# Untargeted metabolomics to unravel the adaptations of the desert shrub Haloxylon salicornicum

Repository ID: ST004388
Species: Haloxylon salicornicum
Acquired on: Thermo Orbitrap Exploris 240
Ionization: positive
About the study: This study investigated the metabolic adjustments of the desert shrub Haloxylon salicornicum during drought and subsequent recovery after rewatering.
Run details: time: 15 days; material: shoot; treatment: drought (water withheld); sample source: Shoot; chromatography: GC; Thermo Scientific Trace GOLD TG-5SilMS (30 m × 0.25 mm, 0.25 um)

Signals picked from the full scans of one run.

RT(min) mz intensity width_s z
15.00 59.031 1.0e7 1 -
15.00 45.016 1.4e7 2 -
15.00 116.029 1.4e7 1 1
15.00 131.052 1.2e7 1 1
15.00 59.031 1.1e7 2 1
15.01 157.068 1.3e7 2 1
15.01 287.113 1.6e7 1 1
15.04 275.113 1.5e7 2 1
15.05 160.079 9.4e6 2 1
15.08 59.031 1.0e7 3 -
15.08 217.108 3.7e7 2 1
15.08 103.058 1.2e7 2 1
15.08 89.042 9.7e6 2 1
15.08 74.046 1.2e7 12 1
15.08 129.037 1.5e7 3 -
15.10 117.037 9.8e6 4 -
15.13 204.100 1.4e7 2 1
15.16 45.016 1.4e7 4 1
15.17 217.071 1.8e7 2 1
15.17 116.053 1.1e7 2 1
15.17 45.016 1.5e7 1 1
15.17 84.044 1.5e7 2 1
15.17 132.084 1.4e7 2 -
15.21 89.042 9.7e6 1 -
15.22 89.042 1.5e7 1 -
15.22 59.031 1.4e7 1 -
15.22 217.108 3.1e7 3 1
15.22 247.118 1.2e7 3 1
15.22 133.068 1.0e7 2 -
15.22 59.031 1.4e7 0 -
15.23 45.016 1.3e7 3 -
15.24 59.031 1.3e7 0 -
15.24 59.031 1.6e7 0 -
15.25 129.037 1.9e7 2 1
15.25 245.103 1.3e7 2 1
15.25 189.076 3.2e7 2 1
15.25 131.052 1.2e7 2 1
15.25 159.084 5.8e7 2 -
15.25 116.029 2.6e7 2 1
15.25 89.042 2.0e7 1 -
15.25 117.037 1.4e7 2 1
15.25 103.057 1.3e7 2 1
15.25 75.044 1.1e7 1 -
15.25 59.031 1.8e7 1 -
15.26 61.011 1.4e7 0 -
15.26 75.044 1.1e7 0 -
15.26 59.031 1.5e7 1 -
15.27 61.011 1.6e7 1 -
15.27 183.070 9.8e6 1 -
15.27 192.070 5.2e7 1 1
15.27 45.016 3.5e7 2 -
15.27 206.086 1.0e7 1 1
15.27 237.099 1.1e7 1 -
15.27 279.133 3.2e7 1 1
15.27 61.011 1.7e7 0 -
15.28 241.119 1.5e7 3 1
15.30 61.011 2.5e7 1 -
15.30 73.001 1.0e7 1 -
15.31 149.060 1.1e7 1 -
15.31 73.041 1.4e7 1 -
15.31 59.031 6.3e7 1 -
15.31 307.158 5.8e7 6 1
15.31 133.068 2.7e7 6 -
15.33 312.174 1.0e7 2 1
15.33 174.113 3.1e7 2 -
15.34 364.179 3.2e7 5 -
15.35 278.148 1.8e7 5 -
15.36 149.061 1.4e7 4 -
15.36 61.011 6.4e7 2 -
15.36 172.097 5.8e7 5 -
15.36 142.068 3.8e7 4 -
15.36 291.127 2.1e7 5 -
15.36 334.168 2.1e7 4 -
15.36 216.087 1.4e7 4 -
15.36 219.104 6.3e7 5 -
15.36 333.161 1.5e7 4 -
15.37 46.015 1.1e7 4 -
15.37 130.068 1.1e7 4 -
15.37 173.087 2.9e7 4 -
15.37 130.036 1.5e7 4 -
15.37 92.057 9.9e6 4 -
15.37 260.114 1.2e7 5 -
15.37 365.181 1.1e7 5 -
15.37 131.034 3.3e7 5 -
15.37 43.000 3.9e7 4 -
15.37 46.995 3.6e7 3 -
15.37 107.052 2.4e7 7 -
15.37 61.011 7.1e7 1 -
15.38 58.023 1.9e7 4 -
15.38 318.137 1.2e7 4 1
15.38 201.100 2.3e7 5 -
15.38 244.119 1.2e7 4 -
15.39 75.044 6.0e7 1 -
15.39 174.113 1.3e7 2 -
15.40 333.137 1.7e7 1 1
15.40 205.108 6.9e7 1 1
15.40 143.052 5.7e7 1 1
15.40 219.123 4.1e7 1 -
15.40 133.050 2.0e7 11 -
15.40 149.061 1.6e7 2 -
15.40 346.139 1.1e7 1 -
15.40 129.073 6.0e7 2 1
15.40 85.028 4.9e7 1 -
15.40 159.084 2.6e7 1 1
15.40 305.142 7.1e7 1 1
15.40 113.023 3.6e7 1 1
15.40 163.061 2.5e7 6 -
15.40 233.103 2.0e7 1 1
15.40 433.171 1.9e7 1 1
15.40 146.076 1.5e7 1 1
15.40 245.103 1.2e7 1 1
15.40 159.047 1.0e7 1 -
15.40 345.137 4.0e7 1 -
15.40 171.047 2.2e7 1 1
15.40 331.158 2.1e7 1 1
15.40 435.189 1.7e7 1 1
15.40 99.044 1.3e7 1 -
15.40 61.011 3.8e7 3 -
15.40 359.153 2.0e7 1 -
15.40 261.134 2.0e7 1 1
15.40 130.045 1.7e7 1 -
15.40 248.120 1.6e7 1 -
15.40 197.063 1.5e7 1 -
15.40 301.129 1.4e7 1 1
15.40 375.148 1.4e7 1 -
15.40 169.068 1.2e7 1 -
15.40 71.049 1.1e7 1 -
15.40 204.064 9.9e6 1 -
15.40 219.087 1.6e7 1 -
15.40 191.092 3.4e7 11 -
15.40 148.065 1.5e7 6 -
15.41 75.044 4.6e7 0 -
15.41 428.191 2.6e7 2 1
15.41 518.242 2.2e7 2 1
15.42 73.043 1.2e7 1 -
15.43 73.094 9.6e6 0 -
15.43 307.158 5.7e7 4 1
15.44 278.148 1.7e7 4 -
15.44 75.044 7.3e7 2 -
15.45 73.041 1.6e7 2 -
15.45 277.147 6.4e7 4 -
15.45 73.002 1.2e7 1 -
15.45 73.093 1.2e7 1 -
15.45 364.179 3.1e7 4 -
15.45 173.087 2.5e7 4 -
15.45 190.077 1.2e7 4 -
15.45 73.089 9.3e6 2 -
15.45 334.169 2.0e7 4 -
15.45 149.061 1.4e7 3 -
15.45 73.024 1.2e7 0 -
15.45 73.068 1.2e7 0 -
15.46 219.104 5.8e7 4 -
15.46 201.100 2.0e7 4 -
15.46 365.181 9.7e6 4 -
15.47 142.068 3.7e7 4 -
15.47 244.118 1.7e7 3 -
15.47 73.051 2.0e7 3 -
15.47 72.999 1.0e7 1 -
15.47 73.052 2.1e7 3 -
15.47 73.042 1.7e7 2 -
15.47 172.097 3.5e7 4 -
15.47 46.015 1.1e7 3 -
15.47 73.093 1.1e7 1 -
15.47 73.001 1.1e7 1 -
15.47 262.129 1.9e7 4 -
15.47 221.085 1.5e7 4 -
15.47 330.137 1.0e7 3 -
15.48 61.011 6.6e7 3 -
15.48 43.000 3.8e7 3 -
15.48 256.119 1.0e7 3 1
15.48 130.036 1.5e7 3 -
15.48 73.094 1.0e7 1 -
15.49 75.044 7.2e7 1 -
15.49 187.108 4.9e7 1 -
15.49 431.179 3.4e7 1 1
15.49 148.060 2.1e7 1 -
15.49 188.092 2.1e7 1 -
15.49 446.202 2.0e7 1 1
15.49 100.058 1.9e7 1 -
15.49 201.088 1.9e7 1 1
15.49 316.133 1.6e7 1 1
15.49 245.096 1.6e7 1 1
15.49 357.135 1.4e7 1 1
15.49 72.039 1.2e7 1 -
15.49 132.029 1.1e7 1 -
15.49 100.021 1.1e7 1 -
15.49 356.152 1.0e7 1 -
15.49 73.041 9.7e6 1 -
15.49 130.050 9.4e6 1 -
15.49 189.088 2.1e7 1 1
15.49 173.056 1.4e7 1 -
15.49 261.127 1.4e7 1 -
15.49 243.099 1.4e7 1 1
15.49 220.095 1.1e7 1 1
15.50 59.031 4.3e7 0 -
15.50 169.068 1.1e7 1 -
15.50 243.086 1.0e7 2 -
15.50 75.044 3.6e7 0 -
15.50 59.031 4.1e7 1 -
15.53 83.049 1.6e7 1 -
